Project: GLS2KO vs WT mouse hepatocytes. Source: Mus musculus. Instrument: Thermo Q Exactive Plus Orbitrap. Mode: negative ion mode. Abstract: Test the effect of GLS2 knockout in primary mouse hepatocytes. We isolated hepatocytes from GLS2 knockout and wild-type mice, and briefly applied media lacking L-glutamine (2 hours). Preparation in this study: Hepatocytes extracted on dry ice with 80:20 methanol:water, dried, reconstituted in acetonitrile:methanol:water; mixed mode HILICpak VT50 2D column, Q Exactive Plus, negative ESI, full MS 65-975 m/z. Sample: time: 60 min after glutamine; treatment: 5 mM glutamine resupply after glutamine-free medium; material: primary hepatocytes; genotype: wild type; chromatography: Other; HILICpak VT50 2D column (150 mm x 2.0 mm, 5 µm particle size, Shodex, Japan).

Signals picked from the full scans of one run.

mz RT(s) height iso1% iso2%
686.7597 428 5.4e4 - -
126.7589 429 1.5e5 - -
112.9464 429 4.5e4 - -
376.9049 431 2.2e5 - -
568.8425 431 1.3e5 10 65
85.0045 431 1.3e5 - -
628.7995 431 6.6e4 - -
764.7773 431 4.6e4 23 -
500.8536 432 2.2e5 6 -
69.0096 432 8.4e4 - -
113.0026 432 7.4e4 - -
694.7914 432 4.2e4 34 -
636.8313 433 9.2e4 14 78
704.8201 433 8.4e4 - -
112.9696 433 6.2e4 - -
696.7882 433 5.3e4 - -
706.8168 433 4.6e4 - -
250.9651 435 7.7e4 - -
84.9909 435 7.1e4 - -
88.0406 436 6.1e4 - -
113.1096 437 6.8e4 - -
444.8923 438 1.8e5 - -
772.8092 438 6.6e4 26 -
112.9691 438 4.4e4 - -
840.7978 438 4.2e4 - -
181.9768 439 8.6e4 - -
69.0096 440 8.8e4 - -
112.9695 440 5.3e4 - -
112.9467 440 5.2e4 - -
578.8711 441 2.6e5 - -
646.8599 441 1.9e5 12 37
782.8381 441 1.1e5 - -
580.8678 441 8.5e4 13 -
850.8264 441 6.5e4 - -
196.0232 441 4.7e4 - -
112.8630 442 2.9e5 - -
714.8488 442 1.6e5 24 28
918.8125 443 5.2e4 29 -
242.0652 444 5.2e4 - -
112.9683 444 4.7e4 - -
113.0252 444 4.4e4 - -
386.9408 444 4.2e4 - -
656.8885 445 2.9e5 - -
453.9274 446 1.0e5 - -
127.0514 447 2.6e5 - -
112.8633 449 2.6e5 3 -
114.9364 449 1.4e5 - -
88.0406 450 1.0e5 - -
112.9468 450 4.7e4 - -
126.7590 450 1.8e5 - -
112.8642 450 7.7e4 10 -
521.9145 453 7.1e4 - -
101.0246 454 1.1e5 - -
69.0096 454 9.1e4 - -
113.0253 454 4.4e4 - -
753.8592 455 4.4e4 - -
112.9468 456 4.4e4 - -
113.1095 457 6.7e4 - -
112.9687 457 6.1e4 - -
112.8637 458 1.2e5 - -
126.7599 458 8.5e4 - -
127.0522 458 7.9e4 - -
113.1090 459 1.5e5 - -
112.9698 459 5.0e4 - -
724.8773 460 2.3e5 13 4
69.0095 460 9.2e4 - -
92.9282 460 8.2e4 - -
113.0024 460 8.2e4 - -
116.9347 460 6.9e4 - -
126.9248 460 5.4e4 - -
88.0406 460 5.0e4 - -
113.0029 461 5.1e4 - -
318.9529 462 6.8e4 - -
928.8409 462 4.5e4 - -
114.9364 463 1.8e5 - -
101.0246 463 1.3e5 - -
83.0253 463 6.9e4 - -
118.0512 463 5.7e4 - -
112.9690 463 5.5e4 - -
113.0024 464 5.8e4 - -
126.9251 464 4.1e4 - -
113.0252 465 4.2e4 - -
126.8852 465 4.1e4 - -
83.0252 466 8.6e4 - -
88.0042 466 8.5e4 - -
113.1086 466 2.8e5 - -
792.8662 466 1.4e5 - -
112.8639 466 7.4e4 - -
126.7600 466 5.6e4 - -
127.0513 467 2.1e5 - -
860.8549 467 8.7e4 - -
758.8736 467 4.4e4 - -
112.8628 468 2.3e5 - -
126.7588 468 2.0e5 - -
116.9347 471 8.5e4 - -
113.1087 472 2.6e5 - -
127.0512 472 2.5e5 - -
112.8640 472 4.5e4 - -
69.0096 475 9.2e4 - -
114.9901 476 2.6e5 - -
83.0253 477 8.0e4 - -
69.0096 478 9.5e4 - -
126.7599 482 8.8e4 - -
112.8638 482 7.4e4 - -
89.0247 484 9.4e4 - -
126.7591 485 2.6e5 - -
113.1085 485 1.7e5 - -
341.9232 486 1.3e5 - -
113.1093 486 7.4e4 - -
126.9249 486 5.3e4 - -
126.8846 486 4.8e4 - -
92.9282 487 2.4e5 - -
94.9253 487 1.5e5 - -
126.9517 487 4.3e4 - -
112.9693 488 4.7e4 - -
83.0253 489 1.1e5 - -
88.0042 489 8.9e4 - -
126.9254 489 6.3e4 - -
113.0026 489 4.9e4 - -
101.0246 492 1.5e5 - -
69.0096 492 1.1e5 - -
116.9348 492 1.1e5 - -
102.0563 493 8.6e4 - -
126.8850 494 7.1e4 - -
126.9247 494 5.4e4 - -
127.0517 495 2.7e5 - -
187.0729 495 9.7e4 - -
126.9251 498 4.4e4 - -
102.0563 499 1.2e5 - -
126.8855 500 4.5e4 - -
83.0253 502 9.1e4 - -
126.9257 502 4.5e4 - -
126.9515 505 5.1e4 - -
398.8561 506 6.3e4 - -
330.8682 506 4.8e4 - -
126.7589 508 2.8e5 - -
113.1085 508 1.4e5 - -
112.8630 508 1.4e5 - -
126.8584 509 4.8e4 - -
113.1093 511 5.8e4 - -
69.0096 513 1.2e5 - -
83.0253 514 1.3e5 - -
89.0246 514 1.2e5 - -
552.9871 516 6.4e4 - -
126.8857 516 6.2e4 - -
620.9780 516 4.3e4 20 -
126.7601 517 8.5e4 - -
69.0096 517 7.8e4 - -
126.9249 518 5.8e4 - -
126.8849 518 5.7e4 - -
112.8631 519 1.3e5 - -
113.1085 520 1.2e5 - -
126.9253 520 8.0e4 - -
102.0563 521 1.5e5 - -
116.9347 524 1.2e5 - -
126.8857 526 5.7e4 - -
417.0130 527 1.5e5 11 2
485.0002 527 1.0e5 - -
466.8435 527 4.4e4 - -
83.0253 527 1.1e5 - -
126.9258 527 4.5e4 - -
112.8630 528 9.6e4 - -
127.0523 528 9.0e4 - -
113.1085 529 1.0e5 - -
112.8639 530 4.9e4 - -
126.8865 530 4.8e4 - -
126.7594 533 2.5e5 - -
102.0563 534 1.5e5 - -
263.0389 534 1.2e5 - -
126.9520 534 5.3e4 - -
344.9464 536 5.0e4 - -
126.8848 536 4.3e4 - -
74.0249 537 5.4e4 - -
112.8631 541 9.7e4 - -
116.9348 543 1.3e5 - -
83.0253 543 1.2e5 - -
126.7600 543 1.1e5 - -
69.0096 543 1.1e5 - -
102.9571 546 2.3e5 - -
126.9248 547 8.9e4 - -
228.9946 548 6.7e4 - -
126.9256 549 1.0e5 - -
126.8587 549 5.1e4 - -
126.8859 549 6.3e4 - -
126.8851 552 9.4e4 - -
126.9262 552 7.3e4 - -
131.0463 555 5.4e4 - -
126.8590 555 4.6e4 - -
126.8840 555 4.4e4 - -
349.0253 556 2.4e5 - -
101.0246 556 1.9e5 - -
112.8629 556 5.0e4 - -
126.9524 556 4.4e4 - -
126.8866 556 6.1e4 - -
83.0253 557 1.7e5 2 -
449.0893 557 7.4e4 14 -
126.9517 557 5.3e4 - -
72.9933 557 5.0e4 - -
517.0764 557 4.2e4 - -
116.9348 558 1.3e5 - -
69.0096 558 1.2e5 - -
116.0356 558 8.3e4 - -
243.0603 558 6.3e4 - -
126.8583 559 5.5e4 - -
313.1138 560 2.7e5 13 -
362.9447 560 4.7e4 - -
203.0210 561 1.5e5 - -
83.0253 561 1.2e5 3 -
381.1017 561 1.1e5 - -
144.8832 562 5.9e4 - -
205.0180 562 4.5e4 - -
126.2135 562 4.2e4 - -
127.6026 562 4.1e4 - -
126.7602 563 1.3e5 - -
145.2407 563 8.0e4 - -
69.0096 564 9.4e4 - -
131.0463 565 7.3e4 - -
131.0463 568 6.4e4 - -
126.9521 568 5.7e4 - -
102.9570 569 1.6e5 - -
69.0095 569 9.1e4 - -
126.9512 570 4.3e4 - -
69.0096 571 9.3e4 - -
187.1092 571 7.2e4 - -
74.0249 572 5.0e4 - -
142.9964 578 1.4e5 - -
104.0356 578 1.2e5 - -
126.9248 578 9.0e4 - -
102.9570 578 2.0e5 - -
83.0253 578 1.9e5 4 -
126.8853 578 1.2e5 - -
112.8630 578 8.5e4 - -
113.1085 578 7.5e4 - -
76.0123 578 6.6e4 - -
99.0498 578 4.4e4 - -
98.8485 578 4.1e4 - -
172.0231 580 4.8e4 - -
126.9257 582 5.0e4 - -
126.2141 582 5.0e4 - -
126.9250 584 1.0e5 - -
126.9521 584 6.0e4 - -
126.8842 585 5.3e4 - -
74.0249 585 4.7e4 - -
126.8582 586 6.1e4 - -
126.7600 588 1.2e5 - -
126.9250 589 7.5e4 - -
126.8861 589 5.4e4 - -
253.0868 589 4.5e4 - -
126.8589 590 6.3e4 - -
126.8848 590 5.5e4 - -
126.2135 590 5.2e4 - -
102.9570 594 1.6e5 - -
113.1085 594 5.2e4 - -
126.5565 594 4.9e4 - -
126.7597 595 2.8e5 - -
127.6017 595 5.2e4 - -
126.9260 598 5.1e4 - -
85.0045 601 2.2e5 - -
83.0253 601 2.0e5 - -
127.6024 601 7.9e4 - -
126.2136 601 7.8e4 - -
72.9932 601 7.0e4 - -
318.9329 601 6.3e4 - -
398.8560 601 5.6e4 - -
92.0257 601 5.1e4 - -
134.0493 601 4.3e4 - -
126.2143 602 5.2e4 - -
127.0521 603 2.2e5 - -
300.9222 603 6.4e4 - -
112.8629 603 4.6e4 - -
215.8382 604 2.6e5 - -
102.9570 604 1.7e5 - -
142.9964 604 1.7e5 - -
89.0246 604 1.2e5 - -
69.0096 604 1.2e5 - -
126.9518 604 7.9e4 - -
102.0199 604 5.6e4 - -
126.7595 605 1.7e5 - -
126.8584 605 7.5e4 - -
126.8849 606 9.9e4 - -
126.9256 607 1.0e5 - -
126.9245 608 9.7e4 - -
217.8363 609 1.0e5 - -
116.9348 610 1.4e5 - -
126.9256 610 1.2e5 - -
126.8856 610 1.2e5 - -
69.0096 610 1.0e5 - -
126.8585 614 6.9e4 - -
262.8803 616 8.7e4 - -
127.6027 616 5.6e4 - -
330.8682 616 4.9e4 - -
126.7599 617 1.2e5 - -
126.9519 617 7.4e4 - -
69.0096 618 1.1e5 - -
126.2137 618 6.5e4 - -
127.6022 618 6.4e4 - -
126.9256 619 7.3e4 - -
126.2144 621 4.7e4 - -
126.9514 624 5.9e4 - -
127.6028 624 4.5e4 - -
69.0096 626 1.0e5 - -
127.0522 628 1.9e5 - -
102.9570 629 9.9e4 - -
126.9519 629 7.1e4 - -
69.0096 631 9.3e4 - -
126.2140 632 6.4e4 - -
131.0827 633 9.7e4 - -
72.9933 633 6.8e4 - -
126.8584 634 6.5e4 - -
126.9513 634 5.7e4 - -
69.0096 636 9.6e4 - -
98.8485 636 4.1e4 - -
282.0366 637 1.7e5 - -
126.9522 637 7.4e4 - -
126.7597 638 2.5e5 - -
154.0625 640 5.4e4 - -
126.8849 641 1.3e5 - -
126.2142 641 5.1e4 - -
127.6021 641 5.1e4 - -
74.0249 641 4.1e4 - -
127.0522 642 1.9e5 - -
126.8854 642 1.2e5 - -
116.9348 644 1.3e5 - -
126.9249 644 1.0e5 - -
89.0246 644 9.5e4 - -
91.0039 645 2.8e5 - -
101.0246 645 2.3e5 - -
83.0253 645 2.1e5 - -
126.8587 645 8.3e4 - -
350.0246 645 5.2e4 - -
363.9441 646 5.5e4 - -
126.9250 647 1.0e5 - -
99.0497 648 5.9e4 - -
98.8485 648 5.7e4 - -
276.3286 648 4.9e4 - -
277.2703 648 4.8e4 - -
75.0752 648 4.6e4 - -
74.9423 648 4.4e4 - -
126.7599 654 1.1e5 - -
69.0096 654 1.0e5 - -
126.7598 658 1.8e5 - -
127.0520 658 1.5e5 - -
126.9514 658 6.1e4 - -
126.9256 659 5.3e4 - -
100.9611 659 4.7e4 - -
126.8587 660 8.2e4 - -
91.0039 661 2.9e5 - -
116.9348 661 1.5e5 - -
69.0096 661 1.0e5 - -
72.9933 661 8.8e4 - -
127.6026 661 6.6e4 - -
126.2136 661 6.1e4 - -
74.0249 661 4.5e4 - -
131.0827 663 1.9e5 - -
126.2142 664 6.2e4 - -
127.6020 664 6.2e4 - -
99.0498 665 4.3e4 - -
184.8640 666 2.5e5 - -
102.9571 666 1.7e5 - -
126.9246 666 6.9e4 - -
186.8611 666 5.9e4 - -
92.9283 666 5.2e4 - -
126.7603 666 4.5e4 - -
355.9389 666 4.3e4 - -
94.9253 666 4.2e4 - -
126.8849 667 1.1e5 - -
126.9517 667 7.5e4 - -
126.8851 668 1.1e5 - -
126.9253 669 1.4e5 - -
103.0039 669 9.1e4 - -
126.8858 670 1.2e5 - -
126.2135 670 6.5e4 - -
126.8586 671 7.1e4 - -
92.9282 671 6.5e4 - -
98.8487 673 5.4e4 - -
245.0437 673 2.7e5 6 -
126.8863 674 6.5e4 - -
92.9282 674 6.2e4 - -
91.0039 675 2.8e5 - -
128.0355 676 2.2e5 - -
195.0514 676 2.1e5 - -
72.9933 676 1.0e5 - -
76.0123 676 9.6e4 - -
69.0096 678 1.1e5 - -
126.7597 679 1.7e5 - -
126.9521 679 8.4e4 - -
126.9258 680 6.6e4 - -
126.7601 684 1.7e5 - -
126.9263 684 6.0e4 - -
126.7588 686 2.8e5 - -
102.9571 686 1.1e5 - -
74.0249 686 4.8e4 - -
85.0045 687 2.1e5 - -
89.0246 687 1.2e5 - -
72.9933 687 1.0e5 - -
99.0498 687 5.3e4 - -
127.0524 688 1.8e5 - -
98.8486 688 6.7e4 - -
126.5567 688 5.9e4 - -
276.3293 688 4.6e4 - -
